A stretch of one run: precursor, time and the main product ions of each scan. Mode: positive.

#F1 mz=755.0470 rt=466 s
strong (>30%): 117.0962 175.1371 233.1787 710.3834 711.3779 712.3931
medium (5-30%): 81.0367 101.1029 186.1280 212.1111 215.1487 227.1028 229.1588 234.1842 291.2171 313.2047 344.1851 371.2450 389.2556 713.3825 751.4990 752.5073

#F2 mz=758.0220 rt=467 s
strong (>30%): 758.0243
medium (5-30%): 117.0965 175.1392 233.1798
weak (<5%): 81.0387 115.0784 157.1090 186.1328 215.1482 291.2246 313.2056 331.2101 344.1917 371.2453 389.2519 429.2855 447.2988 738.5054 756.5106

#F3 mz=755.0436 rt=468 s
strong (>30%): 117.0967 175.1377 186.1290 233.1774 710.3881 711.3890 712.3824
medium (5-30%): 118.0954 157.1082 176.1428 234.1849 255.1547 291.2130 344.1835 349.2693 371.2426 389.2556 429.2881 447.2997 487.3304 661.4604 713.3763

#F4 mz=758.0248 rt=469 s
strong (>30%): 758.0250
medium (5-30%): 117.0964 175.1377 756.5099
weak (<5%): 59.0604 186.1279 215.1502 233.1785 244.1680 245.1319 255.1587 291.2195 313.1977 344.1845 371.2487 389.2525 429.2896 447.3031 487.3296 503.3348 719.4945 737.5081

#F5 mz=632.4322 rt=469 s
strong (>30%): 632.4339
medium (5-30%): 73.0533 223.0670 224.0690 225.0459 226.0491 285.0117 287.0072 299.0640 300.0642 301.0599 355.0729 356.0745 357.0696 358.0690 359.0326 360.0339 371.1005 372.1071
weak (<5%): 227.0439 297.0834 361.0266

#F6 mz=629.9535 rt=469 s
strong (>30%): 223.0687 225.0455 285.0144 299.0657 355.0732
medium (5-30%): 73.0520 149.0488 157.1290 224.0693 267.0036 281.0529 286.0135 297.0883 300.0645 301.0591 341.0224 356.0733 357.0704 359.0308 371.1081 373.0894 429.0985

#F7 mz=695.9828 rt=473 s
strong (>30%): 87.0501 203.1335
medium (5-30%): 117.0956 675.4551

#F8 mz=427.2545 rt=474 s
strong (>30%): 179.0064 180.9838 195.0002 197.0164 198.9947 210.9948 213.0110 214.9904 229.0053 247.0140 265.0793 281.0718 427.2542
medium (5-30%): 164.9917 183.0002 196.9796 198.0170 217.0041 231.0179 233.0013 247.0674 263.0618

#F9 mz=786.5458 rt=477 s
strong (>30%): 786.5440
medium (5-30%): 117.0962 175.1383 186.1284
weak (<5%): 81.0373 233.1784 234.1784 255.1593 313.2011 331.2155 389.2509 429.2864

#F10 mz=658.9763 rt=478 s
strong (>30%): 157.1282 245.1165

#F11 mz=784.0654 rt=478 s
strong (>30%): 117.0968 175.1384 186.1281 233.1775
medium (5-30%): 81.0367 157.1263 176.1441 215.1497 291.2180 313.2022 331.2079 389.2485 545.3676

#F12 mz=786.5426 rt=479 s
strong (>30%): 786.5429
medium (5-30%): 117.0970 175.1358
weak (<5%): 59.0551 81.0367 99.0852 115.0810 118.0991 186.1307 215.1525 233.1761 234.1844 244.1680 255.1547 291.2220 313.2034 389.2683 429.2830 447.3002 487.3215 545.3616 777.5312

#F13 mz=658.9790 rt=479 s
strong (>30%): 157.1290
medium (5-30%): 81.0384 158.1345

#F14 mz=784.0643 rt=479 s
strong (>30%): 117.0962 175.1376 233.1771
medium (5-30%): 87.0494 186.1302 215.1447 244.1734 291.2220 313.1980 447.2955 679.4805

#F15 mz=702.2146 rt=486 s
strong (>30%): 223.0672 285.0125 299.0639 355.0725 356.0724 359.0309
medium (5-30%): 167.0600 224.0679 225.0479 281.0536 286.0138 297.0865 300.0639 341.0240 357.0720 360.0306 371.1042 372.1035 373.0869 429.0921 430.0908 445.1232

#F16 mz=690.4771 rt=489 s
strong (>30%): 690.4756
medium (5-30%): 157.1265 429.2869 686.8063 687.1464 687.4755 687.8030
weak (<5%): 99.0874 371.2481

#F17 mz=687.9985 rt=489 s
strong (>30%): 87.0511 157.1277 215.1651 686.1400
medium (5-30%): 355.0663 371.1055

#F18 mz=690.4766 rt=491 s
strong (>30%): 690.4736
medium (5-30%): 115.0810 157.1287 686.8156 687.1392 687.4800 687.8163
weak (<5%): 371.2437 429.2838

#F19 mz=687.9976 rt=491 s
strong (>30%): 99.0870 157.1260 243.1378 686.1212
medium (5-30%): 215.1667 355.0722 686.4486

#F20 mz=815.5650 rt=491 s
strong (>30%): 815.5641
medium (5-30%): 117.0961 175.1372
weak (<5%): 157.1095 186.1291 233.1786 292.2251 331.2172 429.2853 487.3263 505.3311 563.3780

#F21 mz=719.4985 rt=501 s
strong (>30%): 719.4919
medium (5-30%): 157.1281 233.1811

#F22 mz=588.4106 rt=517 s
strong (>30%): 80.9537 558.0224

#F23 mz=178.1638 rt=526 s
strong (>30%): 149.1250 178.1634
medium (5-30%): 135.1071 148.1165

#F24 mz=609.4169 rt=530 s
strong (>30%): 609.4147
medium (5-30%): 117.0959 175.1397 389.2564
weak (<5%): 186.1256 233.1759 331.2120 371.2447 380.2533 606.4374

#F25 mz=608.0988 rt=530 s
strong (>30%): 175.1390 233.1792 605.4202

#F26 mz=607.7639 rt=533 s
strong (>30%): 117.0973 175.1380 313.2061 505.3369 604.4111 605.4168
medium (5-30%): 322.2078

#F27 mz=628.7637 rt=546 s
strong (>30%): 628.7626
medium (5-30%): 117.0959 175.1392
weak (<5%): 176.0656 215.1464 223.0673 233.1790 313.2053 331.2109 355.0704 429.2748 622.4375

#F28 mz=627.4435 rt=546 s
strong (>30%): 117.0955 299.0667 355.0720 624.0348
medium (5-30%): 175.1404 223.0608 233.1806 380.2454 429.2928 612.4194 625.0384

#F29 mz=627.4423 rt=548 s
strong (>30%): 117.0959 355.0774 624.0311
medium (5-30%): 158.9699 186.1276 223.0702 225.0472 389.2500 447.2935 505.3290

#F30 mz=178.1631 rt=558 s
strong (>30%): 149.1253 178.1639
medium (5-30%): 135.1090 148.1178 150.1295
weak (<5%): 121.0941 134.1010 162.1296

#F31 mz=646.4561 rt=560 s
strong (>30%): 117.0975 608.4232 609.4279
medium (5-30%): 175.1379 233.1809 429.2851

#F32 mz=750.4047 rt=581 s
strong (>30%): 709.3814 710.3846 711.3804
medium (5-30%): 712.3823
weak (<5%): 216.9267 226.9539 713.3892

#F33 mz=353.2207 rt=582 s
strong (>30%): 148.0914 230.1434
medium (5-30%): 124.0928 189.1199 231.1467 254.1423
weak (<5%): 149.0920

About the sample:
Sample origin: Staphylococcus aureus
MS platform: maXis
Preparation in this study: Untargeted reversed-phase C18 HRLC-MS/MS on a maXis instrument.
Medium: RPMI
Method: RP-C18 untargeted LC-MS/MS, maXis
Project: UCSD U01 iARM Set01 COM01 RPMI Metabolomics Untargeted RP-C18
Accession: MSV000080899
